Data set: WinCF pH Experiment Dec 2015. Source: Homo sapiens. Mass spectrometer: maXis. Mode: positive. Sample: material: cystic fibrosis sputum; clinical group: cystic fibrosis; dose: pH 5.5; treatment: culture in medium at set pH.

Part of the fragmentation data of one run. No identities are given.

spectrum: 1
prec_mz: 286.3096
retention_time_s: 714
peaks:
130.071;224  135.098;234  146.061;747  147.068;262  174.058;433
175.063;999  176.061;230  188.068;492  202.084;259  221.099;230

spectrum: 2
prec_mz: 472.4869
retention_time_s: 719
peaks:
97.081;51  138.128;43  181.084;50  354.193;41  425.298;41
463.505;44  469.326;59  469.541;143  470.543;76  472.487;999

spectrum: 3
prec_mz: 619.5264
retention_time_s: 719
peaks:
137.120;131  205.106;137  233.178;144  268.266;137  313.280;177
447.262;135  617.364;135  617.474;264  617.553;190  619.529;999

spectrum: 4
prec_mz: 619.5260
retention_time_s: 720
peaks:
151.149;214  279.241;217  286.310;208  510.565;318  559.508;232
616.571;327  617.477;296  617.558;211  617.624;330  619.526;999

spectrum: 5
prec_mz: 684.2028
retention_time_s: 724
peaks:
221.082;630  225.043;632  341.017;390  355.071;999  356.064;365
359.026;946  429.088;827  430.086;385  431.087;391  619.526;674

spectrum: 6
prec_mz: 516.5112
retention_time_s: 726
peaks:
125.141;134  149.130;117  201.166;119  214.022;126  270.303;189
287.316;126  368.221;126  436.316;134  513.573;475  514.534;999

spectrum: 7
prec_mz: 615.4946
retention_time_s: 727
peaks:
111.091;171  135.121;160  148.086;165  313.271;217  314.274;160
612.638;178  613.464;169  613.498;158  613.539;176  615.497;999

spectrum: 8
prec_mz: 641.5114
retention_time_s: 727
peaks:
140.079;151  251.199;130  287.320;170  351.140;138  362.315;128
510.563;142  543.387;130  574.514;136  639.702;128  641.515;999

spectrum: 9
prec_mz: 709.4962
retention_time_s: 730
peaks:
166.082;153  292.233;130  392.204;134  641.515;999  642.510;266
643.519;212  645.525;141  645.814;134  667.643;132  706.543;144

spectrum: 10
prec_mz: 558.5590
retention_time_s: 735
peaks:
97.105;69  162.051;72  176.073;68  263.192;75  282.290;70
302.216;75  516.513;141  517.523;108  556.586;183  558.557;999

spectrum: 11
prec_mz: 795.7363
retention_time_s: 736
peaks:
175.001;35  205.044;34  258.145;46  260.164;999  261.166;220
511.552;36  522.588;44  536.578;75  539.580;41  697.619;40

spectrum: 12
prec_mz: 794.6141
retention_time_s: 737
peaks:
138.032;35  158.965;43  258.149;55  260.163;999  261.166;217
262.165;53  523.608;47  536.585;64  537.581;38  794.605;167

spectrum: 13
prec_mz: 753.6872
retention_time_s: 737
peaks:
184.071;140  258.146;99  260.075;57  260.163;999  260.215;56
261.164;163  494.528;158  615.504;125  686.616;66  688.629;68

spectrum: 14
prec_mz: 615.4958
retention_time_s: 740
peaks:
123.089;169  124.085;235  125.085;101  177.111;114  313.273;104
337.270;142  361.213;95  482.528;99  612.640;136  615.497;999

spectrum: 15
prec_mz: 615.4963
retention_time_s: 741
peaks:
111.093;58  124.086;109  125.085;64  313.270;89  337.271;71
483.529;67  494.524;79  497.565;60  612.574;91  615.496;999

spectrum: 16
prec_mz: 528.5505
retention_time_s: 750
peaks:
198.228;90  254.280;93  255.285;109  270.305;155  282.316;104
284.324;111  525.605;999  526.582;290  526.612;184  528.551;870

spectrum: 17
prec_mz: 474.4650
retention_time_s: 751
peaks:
117.063;150  179.075;153  190.164;129  195.086;129  217.192;134
218.098;148  316.169;129  471.332;136  472.487;999  474.471;277

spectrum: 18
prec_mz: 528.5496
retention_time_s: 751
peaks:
94.069;95  160.036;104  254.279;168  255.287;143  283.328;95
287.312;133  354.194;94  525.603;999  526.589;162  528.550;905

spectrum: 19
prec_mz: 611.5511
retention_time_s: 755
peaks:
137.048;162  251.256;180  264.268;782  265.271;184  282.284;146
282.317;434  283.315;162  483.289;156  521.581;142  611.548;999

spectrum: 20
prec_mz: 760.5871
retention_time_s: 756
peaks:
149.012;71  184.072;999  185.079;80  186.185;60  369.348;54
496.352;55  522.601;109  757.658;78  758.693;58  760.588;103

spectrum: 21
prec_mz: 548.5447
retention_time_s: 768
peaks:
226.251;375  254.278;683  256.257;294  264.266;708  268.300;701
282.314;487  284.297;336  492.554;999  546.506;427  546.598;403

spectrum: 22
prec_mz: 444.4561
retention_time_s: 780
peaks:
109.097;111  158.155;113  161.104;111  177.013;140  192.043;128
236.141;136  266.278;124  267.135;115  341.198;138  444.455;999

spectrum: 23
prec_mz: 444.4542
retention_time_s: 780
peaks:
121.107;102  159.121;116  171.011;105  172.120;122  176.081;87
293.181;117  308.014;96  353.206;88  356.284;90  444.454;999

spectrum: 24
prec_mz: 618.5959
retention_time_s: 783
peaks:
110.100;111  124.089;117  212.999;119  272.149;128  323.303;121
335.258;113  494.570;355  615.631;134  616.584;258  618.596;999

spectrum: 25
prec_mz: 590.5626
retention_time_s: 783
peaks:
171.115;137  282.315;137  308.296;471  545.362;137  559.568;139
587.494;145  587.586;248  588.537;395  588.576;141  590.561;999

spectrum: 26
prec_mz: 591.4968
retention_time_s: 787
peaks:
123.079;132  168.117;177  200.234;144  219.094;183  325.315;171
415.137;126  494.557;154  495.570;200  587.685;177  591.498;999

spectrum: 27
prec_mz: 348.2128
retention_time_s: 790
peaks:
148.084;385  165.010;88  168.995;83  186.106;94  206.138;120
230.139;999  231.141;181  241.119;83  248.149;166  267.151;80

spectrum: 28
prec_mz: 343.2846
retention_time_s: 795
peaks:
184.072;273  200.869;98  202.043;85  217.065;86  217.095;86
240.232;999  241.234;181  264.263;320  283.095;144  341.168;118

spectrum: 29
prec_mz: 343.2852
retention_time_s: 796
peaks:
121.030;130  184.073;641  205.166;126  217.194;177  240.230;999
241.232;382  258.137;138  265.272;230  283.158;132  301.137;132

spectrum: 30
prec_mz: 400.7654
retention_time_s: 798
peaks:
184.072;999  256.000;169  261.000;120  264.268;105  294.155;135
300.154;109  302.156;126  337.199;85  343.212;94  388.255;104

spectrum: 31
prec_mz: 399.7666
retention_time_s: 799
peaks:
184.071;999  256.000;489  264.264;629  313.201;510  321.207;969
331.211;312  339.219;778  370.245;440  379.254;314  380.253;333

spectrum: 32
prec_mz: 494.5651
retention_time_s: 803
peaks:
154.941;83  206.938;94  230.898;93  250.144;93  250.937;101
264.270;129  295.093;82  351.091;86  408.411;136  494.566;999
